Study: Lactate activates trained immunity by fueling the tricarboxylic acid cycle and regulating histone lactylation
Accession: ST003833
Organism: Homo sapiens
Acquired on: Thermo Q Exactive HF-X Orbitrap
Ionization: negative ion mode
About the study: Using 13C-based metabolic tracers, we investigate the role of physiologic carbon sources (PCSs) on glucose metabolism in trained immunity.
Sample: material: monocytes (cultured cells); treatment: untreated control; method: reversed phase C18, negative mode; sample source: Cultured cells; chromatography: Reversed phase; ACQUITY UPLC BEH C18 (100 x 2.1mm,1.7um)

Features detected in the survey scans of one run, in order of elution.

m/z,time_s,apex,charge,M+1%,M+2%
435.316,673,1.8e3,-,-,-
643.573,673,6.9e3,1,47,-
453.396,673,2.8e3,-,-,-
629.558,673,2.1e3,-,-,-
443.211,673,2.0e3,-,-,-
589.391,673,6.6e3,1,39,-
553.459,673,3.4e3,1,33,-
486.758,673,2.3e3,-,-,-
543.384,674,9.5e3,1,31,-
477.336,674,7.5e3,1,28,-
527.290,674,2.8e3,-,-,-
618.885,674,2.7e3,-,-,-
465.335,674,1.9e3,-,-,-
579.362,674,1.1e4,1,56,33
491.321,674,3.2e3,1,51,-
600.363,674,2.5e3,-,-,-
395.276,676,1.8e3,-,-,-
534.296,676,7.9e3,1,17,-
459.238,676,6.1e3,1,33,44
601.281,676,3.8e3,1,39,-
552.428,676,3.2e3,1,53,-
643.395,676,3.1e3,1,48,54
591.362,677,6.4e3,1,35,30
619.419,677,6.1e3,1,31,-
562.494,677,4.1e3,-,-,-
559.310,677,3.8e3,-,-,-
452.376,677,2.6e3,-,-,-
607.417,677,2.5e3,-,-,-
419.354,677,2.3e3,-,-,-
507.274,677,2.1e3,-,-,-
555.386,678,4.2e3,1,38,-
409.312,678,8.7e3,1,31,-
561.491,678,8.3e3,-,-,-
601.391,678,3.7e3,1,24,-
462.372,679,2.3e3,-,-,-
538.484,679,1.8e3,-,-,-
435.328,680,7.4e3,1,37,-
503.351,680,2.9e3,-,-,-
584.491,680,2.4e3,-,-,-
474.258,680,1.3e4,2,49,-
560.336,680,7.4e3,1,35,-
560.374,680,2.6e3,1,37,-
569.401,681,7.9e3,1,37,-
605.378,681,4.1e3,1,62,39
615.408,681,5.6e3,1,35,-
505.336,681,2.2e3,-,-,-
487.401,681,2.0e3,-,-,-
590.448,681,6.7e3,1,26,-
579.392,681,2.2e3,-,-,-
462.258,682,1.4e4,2,41,-
433.346,682,6.7e3,1,32,-
407.354,683,5.5e3,1,34,-
600.405,683,4.9e3,1,35,-
486.258,684,5.6e3,2,49,-
617.380,684,2.1e3,-,-,-
627.408,684,4.3e3,1,40,-
558.463,684,3.9e3,-,-,-
581.401,685,8.1e3,1,29,-
562.331,686,2.3e3,-,-,-
556.425,686,5.4e3,1,45,-
632.336,687,5.6e3,1,38,-
494.370,687,1.9e3,-,-,-
535.386,687,1.8e3,-,-,-
411.385,687,1.8e4,1,25,-
557.460,687,7.6e3,-,-,-
416.321,687,6.5e3,-,-,-
549.320,687,6.0e3,1,34,-
641.380,687,5.1e3,-,-,-
393.338,687,4.5e3,-,-,-
527.290,687,3.7e3,-,-,-
426.360,687,2.3e3,-,-,-
493.357,688,1.8e4,-,-,-
411.328,688,1.7e4,1,36,-
624.525,688,1.4e4,1,44,-
431.339,688,9.0e3,1,22,-
491.214,688,8.0e3,1,30,-
584.356,688,4.3e3,-,-,-
596.528,688,4.3e3,1,39,-
395.221,688,2.6e3,-,-,-
571.335,688,2.3e3,-,-,-
609.496,688,2.2e3,-,-,-
421.406,688,1.8e3,-,-,-
648.485,688,1.8e4,1,42,-
493.366,688,1.5e4,-,-,-
421.310,688,5.7e3,-,-,-
429.300,688,4.2e3,1,35,-
640.520,688,4.2e3,1,44,-
451.293,688,4.1e3,-,-,-
471.272,688,3.0e3,-,-,-
481.194,688,2.9e3,-,-,-
592.400,688,2.7e3,-,-,-
601.499,688,2.3e3,-,-,-
501.283,688,1.9e3,-,-,-
483.282,689,1.6e4,1,23,-
610.509,689,9.2e3,1,47,-
570.341,689,8.3e3,-,-,-
622.509,689,6.3e3,1,51,-
647.479,689,3.1e3,-,-,-
523.365,689,2.9e3,-,-,-
498.363,689,2.4e3,-,-,-
451.271,689,1.8e3,-,-,-
467.321,689,4.8e3,1,33,-
608.491,689,4.4e3,-,-,-
480.356,689,3.1e3,-,-,-
630.491,689,2.9e3,-,-,-
391.253,689,2.8e3,-,-,-
477.359,689,2.8e3,-,-,-
523.350,689,1.9e3,-,-,-
523.332,690,6.8e3,1,32,-
634.545,690,5.4e3,1,52,-
478.356,690,2.6e3,-,-,-
505.333,690,2.5e3,-,-,-
625.518,690,1.9e3,-,-,-
450.264,690,1.8e3,-,-,-
470.270,690,1.5e4,-,-,-
617.504,690,1.3e4,1,45,14
647.531,690,1.3e4,1,57,16
477.199,690,5.3e3,-,-,-
634.475,690,1.9e3,-,-,-
436.284,691,6.4e3,-,-,-
620.398,691,5.0e3,1,28,-
600.495,691,4.8e3,-,-,-
421.281,691,2.4e3,-,-,-
507.274,691,2.3e3,-,-,-
421.263,691,2.2e3,-,-,-
615.467,691,1.9e3,-,-,-
475.361,691,1.9e3,-,-,-
581.458,691,1.8e3,-,-,-
445.222,691,1.8e3,-,-,-
590.481,691,1.4e4,1,45,-
435.347,691,5.2e3,-,-,-
407.284,691,3.6e3,-,-,-
476.279,691,3.4e3,1,27,-
456.254,691,3.3e3,-,-,-
573.325,691,2.7e3,-,-,-
526.295,691,2.4e3,-,-,-
500.396,691,2.1e3,-,-,-
459.238,692,1.5e4,1,17,34
478.295,692,1.2e4,1,26,-
531.350,692,1.1e4,1,41,-
481.332,692,1.1e4,-,-,-
612.355,692,1.0e4,1,31,-
474.258,692,9.2e3,2,29,-
479.352,692,8.8e3,-,-,-
452.279,692,5.8e3,1,21,-
633.434,692,5.6e3,-,-,-
462.300,692,5.5e3,-,-,-
500.279,692,5.1e3,-,-,-
504.355,692,5.0e3,-,-,-
433.260,692,4.2e3,-,-,-
530.354,692,4.1e3,-,-,-
548.373,692,4.1e3,1,40,-
464.315,692,3.9e3,-,-,-
461.268,692,3.8e3,1,28,-
459.295,692,2.9e3,-,-,-
580.453,692,2.9e3,-,-,-
488.388,692,2.9e3,-,-,-
643.573,692,2.6e3,-,-,-
586.498,692,2.6e3,-,-,-
594.343,692,2.5e3,-,-,-
607.475,692,2.4e3,1,58,-
475.250,692,2.0e3,-,-,-
515.280,692,1.9e3,-,-,-
637.592,692,1.9e3,-,-,-
600.432,692,1.9e3,-,-,-
605.459,692,1.8e3,-,-,-
511.305,692,1.8e3,-,-,-
646.476,692,7.0e3,-,-,-
473.253,692,5.0e3,-,-,-
628.527,692,4.3e3,-,-,-
498.417,692,3.7e3,1,53,-
473.283,692,3.5e3,1,26,-
577.486,692,2.9e3,-,-,-
493.349,692,2.4e3,-,-,-
391.273,692,2.1e3,-,-,-
583.300,692,2.1e3,-,-,-
441.236,692,1.8e3,-,-,-
479.321,692,1.7e4,1,29,33
489.356,692,3.4e3,-,-,-
560.313,692,2.4e3,-,-,-
467.170,692,1.8e3,-,-,-
555.444,692,1.8e3,-,-,-
503.372,693,3.0e3,-,-,-
610.339,693,2.8e3,-,-,-
568.328,693,2.1e3,-,-,-
627.524,693,1.1e4,-,-,-
546.420,693,7.9e3,1,24,-
514.276,693,4.7e3,-,-,-
471.263,693,4.6e3,-,-,-
601.517,693,3.7e3,1,53,-
596.359,693,3.6e3,-,-,-
593.480,693,3.1e3,1,49,-
482.336,693,2.9e3,-,-,-
425.258,693,2.6e3,-,-,-
483.273,693,2.4e3,-,-,-
600.405,693,2.4e3,-,-,-
455.251,694,1.1e4,-,-,-
588.432,694,9.3e3,1,37,-
559.310,694,6.4e3,-,-,-
483.328,694,3.6e3,-,-,-
561.307,694,3.6e3,-,-,-
497.401,694,2.9e3,-,-,-
538.521,694,2.1e3,-,-,-
397.333,694,1.0e4,1,27,-
409.245,694,5.1e3,-,-,-
586.534,694,2.9e3,-,-,-
461.364,694,2.7e3,-,-,-
457.354,694,2.6e3,-,-,-
465.320,694,2.0e3,-,-,-
632.522,694,2.0e3,-,-,-
490.358,695,9.8e3,-,-,-
453.396,695,1.8e3,-,-,-
397.109,695,4.3e3,-,-,-
445.355,695,3.3e3,-,-,-
483.228,695,2.0e3,-,-,-
489.345,695,2.0e3,-,-,-
462.372,695,1.8e3,-,-,-
475.265,696,2.9e3,-,-,-
648.545,696,2.3e3,-,-,-
481.185,696,2.0e3,-,-,-
477.345,696,1.9e3,-,-,-
602.448,696,2.3e3,-,-,-
407.354,696,2.0e3,-,-,-
583.354,697,1.1e4,-,-,-
582.416,697,5.4e3,-,-,-
646.414,697,4.8e3,-,-,-
631.519,697,4.2e3,-,-,-
541.306,697,4.0e3,-,-,-
525.311,697,3.3e3,-,-,-
491.339,697,2.8e3,-,-,-
391.274,697,2.6e3,-,-,-
421.187,697,2.1e3,-,-,-
501.135,697,2.0e3,-,-,-
447.297,697,1.9e3,-,-,-
637.592,697,2.0e3,-,-,-
580.341,698,3.3e3,1,56,-
567.476,698,3.2e3,-,-,-
421.310,698,5.8e3,1,22,-
431.339,699,1.7e4,1,29,6
607.417,699,5.6e3,1,34,-
537.347,699,4.4e3,1,36,-
483.351,699,2.8e3,-,-,-
398.112,699,1.8e3,-,-,-
643.395,699,1.8e3,-,-,-
625.454,699,2.4e3,-,-,-
535.387,700,2.3e3,-,-,-
429.151,700,2.2e3,-,-,-
452.313,700,2.0e3,-,-,-
459.328,700,3.0e3,-,-,-
457.227,700,2.9e3,1,28,-
643.573,701,5.8e3,1,39,-
447.271,701,4.0e3,1,19,-
515.258,701,2.0e3,-,-,-
568.364,701,3.8e3,-,-,-
498.230,701,3.3e3,1,46,-
600.865,701,3.0e3,-,-,-
396.274,701,2.8e3,-,-,-
421.300,701,2.8e3,-,-,-
645.583,701,1.8e3,-,-,-
505.333,701,9.5e3,1,40,-
435.296,701,2.2e3,-,-,-
581.374,702,3.9e3,-,-,-
637.421,702,2.4e3,-,-,-
533.458,702,2.4e3,-,-,-
455.315,702,2.0e3,-,-,-
437.277,703,8.2e3,-,-,-
600.363,703,4.9e3,1,26,-
451.318,703,3.3e3,-,-,-
391.274,703,2.5e3,-,-,-
435.315,703,1.8e3,-,-,-
394.378,703,6.1e3,-,-,-
608.431,703,3.3e3,1,31,-
391.304,703,2.6e3,-,-,-
621.419,705,2.1e3,1,59,-
437.364,705,2.0e3,-,-,-
391.305,705,3.0e3,-,-,-
513.293,705,2.1e3,-,-,-
635.548,705,2.1e3,-,-,-
433.344,705,1.8e3,-,-,-
393.295,706,1.0e4,-,-,-
407.354,706,6.4e3,1,26,-
424.265,706,3.7e3,-,-,-
568.497,706,3.4e3,1,37,-
609.404,706,2.0e3,-,-,-
648.545,706,1.9e3,-,-,-
391.277,706,2.7e3,-,-,-
457.354,706,2.1e3,-,-,-
479.357,706,1.9e3,-,-,-
604.463,707,6.0e3,1,39,-
634.545,707,4.4e3,-,-,-
594.242,708,3.4e3,-,-,-
575.470,708,2.3e3,-,-,-
473.286,708,4.1e3,-,-,-
483.242,708,3.0e3,1,22,-
640.249,708,2.4e3,-,-,-
483.273,708,1.9e3,-,-,-
524.245,709,5.4e3,1,26,-
466.240,709,2.0e3,-,-,-
392.906,709,1.9e3,-,-,-
475.265,709,8.6e3,2,49,-
391.304,709,2.7e3,-,-,-
526.253,709,2.6e3,-,-,-
581.875,710,2.7e3,-,-,-
422.290,710,1.8e3,-,-,-
621.434,710,2.8e3,-,-,-
504.271,710,2.0e3,-,-,-
393.295,711,7.0e3,-,-,-
572.260,711,2.2e3,-,-,-
508.357,713,5.1e3,1,40,-
583.475,713,2.4e3,-,-,-
609.434,713,1.1e4,1,30,-
645.410,713,7.8e3,1,35,43
493.336,713,6.0e3,1,34,-
536.373,713,2.8e3,1,31,-
391.275,713,2.0e3,-,-,-
418.273,714,6.5e3,-,-,-
554.445,714,1.8e3,-,-,-
411.349,714,3.9e3,-,-,-
618.246,716,1.8e3,-,-,-
437.287,716,4.9e3,-,-,-
419.277,718,1.9e3,-,-,-
624.428,719,8.3e3,1,47,-
600.523,719,5.2e3,-,-,-
391.274,719,2.2e3,-,-,-
473.350,719,1.8e3,-,-,-
590.448,719,5.8e3,1,37,-
598.518,720,2.1e3,-,-,-
573.496,720,1.9e3,1,53,-
459.328,720,3.0e3,1,38,-
572.503,720,2.0e3,-,-,-
464.315,721,8.0e3,1,29,-
461.364,721,1.8e3,-,-,-
575.470,721,2.7e3,-,-,-
601.526,721,2.2e3,-,-,-
584.528,721,1.9e3,-,-,-
485.250,722,1.4e4,2,59,-
413.343,722,6.8e3,1,40,-
560.437,722,4.6e3,1,47,-
562.390,722,3.6e3,-,-,-
391.274,722,2.6e3,-,-,-
649.516,722,1.8e3,-,-,-
393.295,723,7.4e3,-,-,-
527.447,723,6.9e3,-,-,-
553.495,723,6.1e3,1,28,-
571.499,723,5.6e3,-,-,-
391.304,723,2.2e3,-,-,-
475.265,724,4.7e3,-,-,-
599.355,724,2.2e3,-,-,-
586.499,725,5.3e3,1,43,-
528.451,726,2.5e3,-,-,-
475.767,726,2.5e3,-,-,-
630.513,726,2.0e3,-,-,-
456.254,726,2.0e3,-,-,-
431.315,726,4.2e3,1,33,-
598.534,726,3.5e3,-,-,-
391.274,726,2.9e3,-,-,-
446.305,726,2.6e3,-,-,-
613.520,726,1.8e3,-,-,-
628.555,727,1.9e3,-,-,-
421.369,727,1.8e4,1,25,-
604.463,727,1.6e4,1,31,-
558.468,727,1.1e4,-,-,-
622.545,727,4.4e3,-,-,-
596.483,727,3.7e3,1,60,-
636.485,727,3.4e3,1,40,-
560.465,727,3.2e3,-,-,-
599.857,727,1.8e3,-,-,-
463.359,728,4.6e3,1,42,-
606.385,728,2.5e3,-,-,-
585.487,728,2.5e3,-,-,-
634.238,728,2.3e3,-,-,-
391.277,728,1.8e3,-,-,-
473.252,729,1.9e3,-,-,-
606.512,730,1.8e4,1,50,10
522.489,730,3.2e3,-,-,-
477.282,730,2.2e3,-,-,-
647.450,730,1.9e3,-,-,-
571.417,731,1.7e4,1,30,-
617.424,731,1.3e4,1,31,-
476.279,731,7.2e3,-,-,-
463.266,731,3.4e3,-,-,-
590.447,731,2.6e3,1,47,-
623.548,731,2.3e3,-,-,-
607.393,731,1.1e4,1,35,35
647.469,732,2.5e3,1,40,-
610.545,733,2.1e3,1,58,-
504.310,735,3.8e3,-,-,-
616.465,735,4.8e3,1,33,-
629.424,738,2.2e3,-,-,-
583.417,738,3.0e3,1,33,-
461.364,738,2.5e3,-,-,-
391.274,739,2.0e3,-,-,-
507.370,739,2.3e3,1,36,-
395.221,740,2.2e3,-,-,-
491.214,740,5.0e3,-,-,-
520.378,740,4.4e3,1,31,-
416.321,740,3.7e3,-,-,-
593.408,741,7.9e3,1,33,-
423.421,741,2.0e3,-,-,-
648.545,741,1.9e3,-,-,-
